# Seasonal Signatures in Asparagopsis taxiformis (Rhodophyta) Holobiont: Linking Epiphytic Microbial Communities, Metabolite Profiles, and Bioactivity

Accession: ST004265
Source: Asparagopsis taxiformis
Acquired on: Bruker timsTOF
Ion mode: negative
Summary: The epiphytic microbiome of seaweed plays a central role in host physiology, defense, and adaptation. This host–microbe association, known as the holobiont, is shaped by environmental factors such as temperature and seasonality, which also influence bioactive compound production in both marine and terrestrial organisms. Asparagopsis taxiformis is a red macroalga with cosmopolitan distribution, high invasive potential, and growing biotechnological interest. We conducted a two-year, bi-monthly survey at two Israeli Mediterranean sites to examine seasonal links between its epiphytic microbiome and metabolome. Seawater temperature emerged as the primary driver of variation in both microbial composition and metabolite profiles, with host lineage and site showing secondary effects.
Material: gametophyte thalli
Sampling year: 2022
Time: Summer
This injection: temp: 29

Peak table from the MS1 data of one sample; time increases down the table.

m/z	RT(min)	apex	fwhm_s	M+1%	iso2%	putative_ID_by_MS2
430.6772	0.51	2.5e4	5	-	-
322.7562	0.51	2.3e4	5	-	-
340.8306	0.51	2.1e4	7	-	-
422.7767	0.51	2.1e4	7	-	-
308.9441	0.51	2.1e4	5	-	-
284.8230	0.51	2.1e4	7	-	-
306.9464	0.51	2.1e4	5	-	-
318.7412	0.51	2.0e4	5	-	-
328.7501	0.51	1.8e4	5	-	-
346.7608	0.51	1.8e4	7	-	-
340.7668	0.51	1.8e4	7	-	-
320.7393	0.51	1.7e4	5	-	-
332.7268	0.51	1.7e4	7	-	-
484.6702	0.51	1.7e4	5	-	-
150.9225	0.51	1.6e4	7	-	-
334.7256	0.51	1.6e4	7	-	-
364.7480	0.51	1.6e4	7	-	-
340.7494	0.51	1.6e4	7	-	-
179.0383	0.51	1.5e4	5	-	-
148.9243	0.51	1.5e4	7	-	-
208.9280	0.51	1.5e4	7	-	-
204.9141	0.51	1.5e4	7	-	-
206.9121	0.51	1.5e4	7	-	-
292.8142	0.51	1.5e4	5	-	-
142.9173	0.51	1.4e4	13	-	-
308.8263	0.51	1.4e4	7	-	-
320.8436	0.51	1.4e4	7	-	-
140.9193	0.51	1.3e4	13	-	-
322.8417	0.51	1.3e4	5	-	-
366.7457	0.51	1.3e4	7	-	-
310.8245	0.51	1.3e4	7	-	-
290.8164	0.51	1.3e4	5	-	-
220.8464	0.51	1.3e4	5	-	-
103.0037	0.51	1.3e4	11	-	-
218.8891	0.51	1.3e4	7	-	-
112.9871	0.51	1.2e4	9	-	-
238.8759	0.51	1.2e4	7	-	-
240.8732	0.51	1.2e4	7	-	-
164.9195	0.51	1.2e4	5	-	-
219.0510	0.51	1.1e4	5	-	-
282.8250	0.51	1.1e4	7	-	-
414.6834	0.51	1.1e4	5	-	-
286.8211	0.51	1.0e4	7	-	-
171.0663	0.51	9.9e3	5	-	-
270.8436	0.51	9.7e3	7	-	-
217.0354	0.51	9.6e3	7	-	-
190.8978	0.51	9.5e3	5	-	-
292.7648	0.51	9.2e3	7	-	-
240.8329	0.51	9.1e3	7	-	-
268.8958	0.51	9.0e3	7	-	-
192.8955	0.51	8.7e3	5	-	-
442.6781	0.51	8.5e3	5	-	-
166.9174	0.51	8.2e3	5	-	-
159.0299	0.51	8.0e3	10	-	-
192.9142	0.51	7.9e3	11	-	-
146.9493	0.51	7.6e3	7	-	-
131.0715	0.51	7.4e3	9	-	-
280.9310	0.51	7.3e3	7	-	-
218.9132	0.51	7.2e3	7	-	-
346.7782	0.51	6.9e3	7	-	-
322.7381	0.51	6.8e3	5	-	-
327.9054	0.51	6.6e3	7	-	-
440.6803	0.51	6.3e3	5	-	-
160.9221	0.51	6.1e3	7	-	-
316.7427	0.51	6.0e3	7	-	-
120.9101	0.51	5.9e3	11	-	-
338.7518	0.51	5.8e3	5	-	-
268.8279	0.51	5.7e3	9	-	-
329.9032	0.51	5.4e3	7	-	-
240.9007	0.51	5.0e3	7	-	-
118.9121	0.51	4.9e3	11	-	-
126.9050	0.54	2.9e6	11	-	-
380.7142	0.54	6.8e5	13	-	-
346.7382	0.54	4.1e4	11	-	-
348.7360	0.54	3.6e4	11	-	-
466.7668	0.54	3.4e4	7	-	-
230.8112	0.54	3.0e4	9	-	-
228.8133	0.54	2.8e4	9	-	-
390.7503	0.54	2.4e4	7	-	-
181.0540	0.54	2.1e4	7	-	-
344.7412	0.54	2.0e4	9	-	-
247.9792	0.54	2.0e4	9	-	-
464.7687	0.54	1.9e4	7	-	-
101.0972	0.54	1.9e4	7	-	-
322.8089	0.54	1.8e4	7	-	-
468.7652	0.54	1.7e4	5	-	-
346.9271	0.54	1.6e4	9	-	-
187.0977	0.54	1.5e4	7	-	-
350.7339	0.54	1.3e4	11	-	-
115.0765	0.54	1.3e4	7	-	-
388.7518	0.54	1.3e4	7	-	-
392.7482	0.54	1.3e4	7	-	-
320.8111	0.54	8.4e3	7	-	-
252.7519	0.54	8.4e3	5	-	-
356.8439	0.54	6.6e3	15	-	-
121.0296	0.54	6.1e3	9	-	-
358.8423	0.54	5.8e3	9	-	-
226.8306	0.57	2.3e4	38	-	-
271.8443	0.57	1.7e4	7	-	-
254.8181	0.57	8.0e3	7	-	-
375.8912	0.57	7.2e3	7	-	-
302.7892	0.57	5.9e3	13	-	-
276.7996	0.60	8.1e4	18	-	-
392.6607	0.60	1.6e4	9	-	-
188.9055	0.60	1.4e4	35	-	-
236.9079	0.60	7.2e3	11	-	-
174.9926	0.63	3.6e4	17	6	-
201.0257	0.63	1.7e4	14	20	-
390.6629	0.63	1.4e4	12	-	-
132.9821	0.63	9.1e3	9	-	-
332.9819	0.63	5.5e3	9	-	-
200.8380	0.63	5.3e3	18	-	-
312.8222	0.63	5.3e3	21	-	-
217.0033	0.66	1.8e5	24	7	1
202.9876	0.66	1.1e4	15	-	-
337.7402	0.66	8.9e3	15	-	-
374.9924	0.66	8.0e3	13	-	-
438.6496	0.72	6.3e4	20	-	-
440.6450	0.72	2.4e4	19	-	-
215.8490	0.74	5.3e4	14	-	-
213.8510	0.74	2.6e4	15	-	-
217.8470	0.74	2.6e4	15	-	-
217.8877	0.74	7.9e3	15	-	-
436.6491	0.74	5.3e3	17	-	-
263.8353	0.79	9.1e4	14	-	-
261.8374	0.79	9.0e4	14	-	-
153.9160	0.79	1.0e4	19	-	-
212.8962	0.81	1.4e4	19	-	-
369.8446	0.81	6.6e3	18	-	-
214.8939	0.84	2.0e4	18	-	-
309.8236	0.86	2.0e5	17	3	-
355.8292	0.88	5.7e3	17	-	-
259.8473	0.88	5.5e3	39	-	-
258.8438	0.94	1.1e5	40	-	-
256.8459	0.94	5.4e4	42	5	-
111.0453	1.27	6.4e3	8	-	-
146.9494	1.57	8.9e3	16	-	-
250.7539	1.61	4.9e3	23	-	-
252.7520	1.63	5.0e3	25	-	-
274.8210	3.94	1.1e4	27	-	-
272.8229	3.94	5.0e3	28	-	-
276.8189	3.97	5.3e3	26	-	-
598.5639	4.52	6.9e3	6	-	-
600.5620	4.52	5.9e3	6	-	-
478.6614	4.59	7.0e3	8	-	-
474.6653	4.59	6.9e3	9	-	-
476.6633	4.61	9.8e3	9	-	-
304.9324	4.65	2.4e4	11	9	-
179.0352	4.69	1.7e4	12	9	-
304.8316	4.72	8.2e3	13	-	-
302.8337	4.72	5.2e3	11	-	-
306.8293	4.74	4.9e3	12	-	-
242.1764	4.79	6.8e3	8	-	-
552.6491	4.79	6.1e3	6	-	-
180.8272	4.85	1.2e4	131	-	-
326.7257	4.92	3.1e4	22	5	-
342.9015	4.94	2.7e4	11	11	50
330.7212	4.94	1.8e4	22	-	-
340.9035	4.94	1.3e4	11	12	-
324.7278	4.94	1.0e4	22	-	-
328.7236	4.96	3.8e4	22	-	-
430.8290	4.99	1.6e4	10	11	-
181.1348	5.05	1.6e5	10	12	-
402.8339	5.05	1.6e4	8	10	-
184.8230	5.10	1.0e4	149	-	-
182.8252	5.14	1.9e4	147	-	-
178.8445	5.21	6.9e3	101	-	-
180.8423	5.23	7.1e3	78	-	-
607.5857	5.23	5.2e3	8	-	-
611.5818	5.25	2.7e4	7	11	69
609.5839	5.25	1.9e4	8	10	-
437.9073	5.25	5.7e3	8	-	-
239.0780	5.34	2.0e4	31	19	8
368.6771	5.36	3.7e4	40	-	-
228.8333	5.36	9.0e3	38	-	-
226.8342	5.36	5.8e3	39	-	-
372.6730	5.41	2.2e5	40	3	66
160.8432	5.41	1.7e5	43	-	-
370.6751	5.41	1.5e5	39	4	-
158.8452	5.41	8.8e4	43	-	-
418.2000	5.43	5.0e4	8	25	-
376.6690	5.43	3.5e4	39	-	-
162.8412	5.45	8.1e4	43	-	-
157.1236	5.45	1.3e4	7	-	-
293.1765	5.48	8.3e4	6	20	-	C17H25O4-
236.1061	5.48	3.0e4	6	16	-
482.6734	5.48	2.1e4	7	-	-
221.1550	5.48	1.7e4	6	-	-
480.6752	5.48	1.5e4	7	-	-
484.6716	5.48	1.4e4	7	-	-
642.5098	5.51	7.9e3	9	-	-
202.0515	5.51	7.7e3	7	-	-
644.5064	5.51	6.2e3	7	-	-
640.5107	5.51	6.1e3	7	-	-
528.6629	5.51	4.9e3	7	-	-
492.5943	5.55	3.0e4	8	-	-
494.5922	5.55	2.9e4	8	-	-
277.1813	5.55	1.6e4	8	18	-
496.5906	5.55	1.3e4	8	-	-
490.5964	5.55	1.3e4	8	-	-
257.9426	5.55	9.1e3	7	-	-
309.1715	5.55	5.3e3	14	-	-
456.6588	5.57	5.2e3	9	-	-
452.6630	5.59	3.0e4	7	8	68
450.6650	5.59	2.0e4	7	-	-
500.6845	5.59	1.6e4	16	10	69
498.6864	5.59	9.9e3	18	-	-
448.6665	5.59	5.5e3	7	-	-
498.6502	5.62	1.0e4	10	-	-
496.6522	5.62	7.3e3	7	-	-
500.6477	5.62	7.2e3	10	-	-
357.9936	5.64	1.1e4	8	-	-
359.9916	5.64	1.1e4	8	-	-
727.5240	5.68	1.2e4	6	-	-
725.5267	5.68	1.0e4	6	-	-
729.5223	5.68	7.8e3	8	-	-
400.6678	5.68	7.3e3	9	-	-
564.8001	5.68	5.7e3	6	-	-
496.6317	5.68	5.7e3	7	-	-
562.8022	5.68	5.5e3	8	-	-
494.6333	5.68	5.0e3	10	-	-
540.6791	5.70	4.1e4	7	12	63
538.6812	5.70	2.7e4	7	13	-
336.8543	5.70	1.2e4	7	-	-
486.6237	5.70	8.7e3	7	-	-
544.6757	5.70	7.9e3	7	-	-
536.6828	5.70	7.5e3	7	19	-
488.6216	5.70	7.1e3	7	-	-
549.6157	5.70	6.0e3	9	-	-
338.8522	5.70	6.0e3	7	-	-
334.8565	5.70	5.9e3	7	-	-
484.6259	5.70	5.3e3	8	-	-
551.6139	5.70	5.1e3	8	-	-
496.6891	5.72	8.1e3	7	-	-
469.6891	5.72	7.9e3	8	-	-
494.6909	5.72	5.4e3	7	-	-
467.6911	5.72	5.1e3	9	-	-
530.5733	5.75	1.4e5	7	7	96
528.5754	5.75	7.4e4	7	8	-
534.5695	5.75	6.5e4	7	8	-
526.5780	5.75	1.6e4	7	-	-
404.7443	5.75	5.8e3	7	-	-
406.7421	5.75	5.4e3	8	-	-
540.5802	5.77	9.2e4	8	6	61
538.5823	5.77	6.0e4	9	5	-
544.5764	5.77	1.4e4	9	-	-
526.6806	5.77	5.7e3	8	-	-
528.6791	5.79	8.3e3	7	-	-
530.6771	5.79	5.1e3	7	-	-
468.6575	5.81	3.0e4	9	9	66
466.6598	5.81	2.1e4	9	9	-
464.6630	5.81	6.9e3	10	-	-
566.7311	5.85	1.7e4	7	13	63
564.7330	5.85	1.2e4	7	-	-
446.6559	5.89	9.9e3	10	-	-
230.8115	5.89	5.1e3	186	-	-
520.7469	5.89	5.0e3	8	-	-
448.6538	5.91	1.1e4	10	-	-
473.8710	5.91	7.7e3	9	-	-
548.5673	5.91	5.6e3	8	-	-
546.5695	5.91	5.0e3	9	-	-
514.6464	5.93	1.4e4	9	9	104
276.9373	5.93	7.4e3	6	-	-
578.5949	5.93	7.1e3	6	-	-
580.5928	5.93	6.4e3	6	-	-
502.6822	5.93	5.5e3	7	-	-
512.6484	5.93	5.2e3	9	-	-
195.1393	6.01	1.2e4	7	-	-
171.1392	6.03	5.3e3	8	-	-
361.2425	6.07	9.4e3	13	20	-
510.6688	6.07	8.2e3	6	-	-
512.6662	6.07	5.6e3	6	-	-
405.1674	6.07	5.3e3	9	-	-
508.6701	6.07	5.3e3	7	-	-
416.7217	6.10	1.3e4	8	-	-
414.7241	6.10	1.1e4	8	-	-
418.7195	6.10	7.9e3	8	-	-
277.1815	6.14	2.8e5	8	18	2
282.9571	6.16	1.0e4	10	-	-
280.9596	6.16	8.0e3	8	-	-
534.7085	6.19	3.1e4	8	-	-
536.7058	6.19	2.1e4	8	-	-
298.8215	6.19	1.5e4	8	-	-
472.6896	6.19	1.1e4	8	-	-
476.6854	6.19	1.1e4	8	-	-
300.8193	6.19	8.6e3	8	-	-
530.7133	6.19	5.7e3	8	-	-
556.6115	6.19	5.3e3	8	-	-
460.6715	6.22	4.1e5	8	7	64
458.6736	6.22	2.8e5	8	7	-
456.6758	6.22	7.3e4	8	7	-
464.6673	6.22	7.0e4	8	9	-
316.8318	6.22	5.5e4	8	7	50
314.8339	6.22	2.9e4	8	-	-
532.7106	6.22	2.1e4	8	-	-
572.5034	6.22	1.7e4	8	-	-
474.6873	6.22	1.6e4	8	-	-
520.6928	6.22	1.4e4	8	-	-
574.5016	6.22	1.1e4	8	-	-
570.5057	6.22	1.1e4	10	-	-
252.8333	6.22	1.0e4	8	-	-
522.6906	6.22	1.0e4	8	-	-
518.6952	6.22	8.8e3	8	-	-
296.8235	6.22	8.6e3	8	-	-
538.7025	6.22	6.8e3	8	-	-
250.8355	6.22	5.8e3	8	-	-
576.4996	6.22	4.9e3	8	-	-
568.5076	6.22	4.9e3	7	-	-
254.8311	6.22	4.9e3	8	-	-
326.9067	6.28	4.1e5	10	10	48
324.9088	6.28	2.1e5	10	10	-
235.1218	6.28	1.6e4	7	-	-
221.1551	6.28	1.2e4	7	-	-
292.1926	6.28	5.5e3	5	-	-
642.5577	6.28	4.9e3	8	-	-
636.4986	6.30	8.6e3	6	-	-
632.7420	6.30	7.3e3	11	22	71
634.5007	6.30	6.6e3	6	-	-
630.7444	6.30	6.1e3	9	-	-
638.4973	6.30	5.3e3	6	-	-
223.0287	6.36	8.4e3	7	19	-
778.4066	6.39	1.4e4	7	-	-
776.4088	6.39	1.3e4	7	-	-
544.7919	6.39	8.5e3	6	-	-
780.4048	6.39	8.2e3	7	-	-
546.7906	6.39	7.9e3	6	-	-
704.6286	6.39	6.3e3	6	-	-
706.6248	6.39	6.3e3	6	-	-
681.5196	6.41	1.2e4	7	-	-
679.5217	6.41	9.2e3	6	-	-
725.5089	6.41	9.1e3	7	-	-
683.5174	6.41	8.3e3	6	-	-
774.4113	6.41	8.2e3	7	-	-
727.5079	6.41	6.7e3	6	-	-
723.5111	6.41	6.2e3	6	-	-
296.7608	6.41	5.1e3	49	-	-
666.5086	6.43	6.0e3	7	-	-
294.7629	6.49	1.6e4	44	-	-
292.7649	6.49	1.4e4	47	-	-
416.6634	6.49	7.8e3	49	-	-
638.5137	6.49	7.4e3	6	-	-
762.4297	6.49	7.0e3	7	-	-
764.4273	6.49	6.7e3	7	-	-
290.7669	6.49	5.6e3	45	-	-
636.5158	6.49	5.6e3	6	-	-
640.5110	6.49	5.3e3	7	-	-
418.6616	6.51	2.2e4	44	-	-
420.6595	6.51	2.0e4	46	-	-
290.8167	6.51	1.7e4	8	-	-
292.8145	6.51	1.7e4	9	-	-
579.6547	6.51	1.3e4	7	18	62
704.6490	6.51	1.3e4	7	13	63
702.6514	6.51	8.5e3	9	-	-
577.6567	6.51	8.3e3	6	-	-
422.6576	6.55	7.3e3	46	-	-
284.9726	6.55	5.7e3	15	-	-
358.8247	6.55	5.2e3	6	-	-
616.5747	6.55	5.1e3	7	-	-
618.5727	6.55	4.9e3	7	-	-
356.8271	6.57	8.3e3	7	-	-
532.6932	6.57	5.7e3	6	-	-
533.8884	6.57	5.5e3	7	-	-
286.7404	6.59	7.9e3	53	-	-
276.8197	6.63	6.2e3	20	-	-
328.9224	6.65	2.4e5	15	10	47
326.9245	6.65	1.2e5	15	9	-
445.1873	6.65	4.2e4	7	31	7
265.1087	6.65	6.3e3	7	-	-
544.9676	6.65	5.0e3	6	-	-
274.8216	6.67	6.1e3	23	-	-
238.7539	6.69	8.5e3	6	-	-
240.7520	6.69	6.9e3	8	-	-
265.1484	6.69	6.2e3	6	-	-
406.8328	6.74	6.3e3	16	-	-
408.8308	6.74	6.1e3	18	-	-
435.2791	6.76	1.2e4	13	29	-
495.3004	6.76	6.2e3	10	29	-
291.2003	6.78	6.0e3	11	-	-
526.7362	6.82	7.1e4	7	11	60
524.7380	6.82	4.5e4	7	11	-
211.1342	6.82	3.3e4	5	14	-	C12H19O3-
606.6627	6.82	2.0e4	7	13	102
522.7398	6.82	1.1e4	7	-	-
530.7325	6.82	1.0e4	7	-	-
167.1442	6.82	1.0e4	5	-	-
604.6645	6.82	9.7e3	7	-	-
610.6589	6.82	9.3e3	8	-	-
654.6488	6.82	8.7e3	9	-	-
364.8858	6.82	7.1e3	7	-	-
652.6507	6.82	5.8e3	9	-	-
656.6478	6.82	5.6e3	9	-	-
154.0639	6.82	5.4e3	8	-	-
228.9323	6.87	7.2e3	149	-	-
317.2154	6.87	5.8e3	9	-	-
452.8038	6.87	5.6e3	6	-	-
359.1869	6.89	6.1e3	7	-	-
466.6478	6.89	5.2e3	16	-	-
594.9643	6.89	5.0e3	7	-	-
284.8410	6.90	8.5e3	6	-	-
258.8438	6.90	7.7e3	10	-	-
